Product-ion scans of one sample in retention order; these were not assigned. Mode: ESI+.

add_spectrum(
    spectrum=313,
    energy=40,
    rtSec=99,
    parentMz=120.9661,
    mass=np.array([58.1812, 74.0784, 75.0757, 93.4015]),
    RelativeIntensity=np.array([240, 1000, 482, 277])
)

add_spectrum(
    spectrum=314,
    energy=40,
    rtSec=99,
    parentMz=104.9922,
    mass=np.array([57.4601, 60.7042, 64.0160, 79.2157]),
    RelativeIntensity=np.array([338, 400, 1000, 410])
)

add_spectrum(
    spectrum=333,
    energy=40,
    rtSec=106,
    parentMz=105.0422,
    mass=np.array([50.9398, 64.0161, 81.6079, 82.5161]),
    RelativeIntensity=np.array([567, 1000, 575, 625])
)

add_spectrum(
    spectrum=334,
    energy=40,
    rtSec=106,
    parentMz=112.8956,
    mass=np.array([69.9055, 70.0651, 76.0872, 83.8803, 112.8956]),
    RelativeIntensity=np.array([42, 148, 54, 52, 1000])
)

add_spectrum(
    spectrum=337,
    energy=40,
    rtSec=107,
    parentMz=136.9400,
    mass=np.array([54.5454, 55.4973, 55.8277, 80.0139, 91.6590, 121.2528]),
    RelativeIntensity=np.array([774, 745, 803, 827, 927, 1000])
)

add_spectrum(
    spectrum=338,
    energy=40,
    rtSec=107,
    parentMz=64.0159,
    mass=np.array([50.8008, 53.5440, 56.2381, 57.7998, 58.4829, 59.1442, 60.5432, 60.7107, 60.9484, 61.0916]),
    RelativeIntensity=np.array([917, 849, 863, 862, 933, 859, 1000, 933, 845, 834])
)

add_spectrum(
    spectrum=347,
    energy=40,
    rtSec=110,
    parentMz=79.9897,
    mass=np.array([70.9655]),
    RelativeIntensity=np.array([1000])
)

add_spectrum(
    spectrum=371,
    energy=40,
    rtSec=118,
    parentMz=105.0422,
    mass=np.array([72.0450, 77.3101, 94.9280]),
    RelativeIntensity=np.array([928, 1000, 953])
)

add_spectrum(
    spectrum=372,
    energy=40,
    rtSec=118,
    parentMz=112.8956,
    mass=np.array([70.0652, 94.1110, 112.8957]),
    RelativeIntensity=np.array([120, 61, 1000])
)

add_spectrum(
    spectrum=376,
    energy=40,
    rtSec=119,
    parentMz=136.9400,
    mass=np.array([54.3719, 65.5404, 70.0236, 73.7014, 86.8208, 112.5273]),
    RelativeIntensity=np.array([785, 880, 803, 788, 676, 1000])
)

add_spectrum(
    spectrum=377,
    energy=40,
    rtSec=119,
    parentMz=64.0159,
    mass=np.array([51.5864, 53.5946, 60.4060]),
    RelativeIntensity=np.array([841, 974, 1000])
)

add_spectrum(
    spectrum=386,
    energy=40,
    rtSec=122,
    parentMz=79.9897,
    mass=np.array([52.8004]),
    RelativeIntensity=np.array([1000])
)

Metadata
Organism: Mus musculus
Acquired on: Thermo Q Exactive Orbitrap
Material: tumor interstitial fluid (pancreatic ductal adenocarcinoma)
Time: 2 hours after treatment
Treatment: vehicle (saline, oral gavage)
Sample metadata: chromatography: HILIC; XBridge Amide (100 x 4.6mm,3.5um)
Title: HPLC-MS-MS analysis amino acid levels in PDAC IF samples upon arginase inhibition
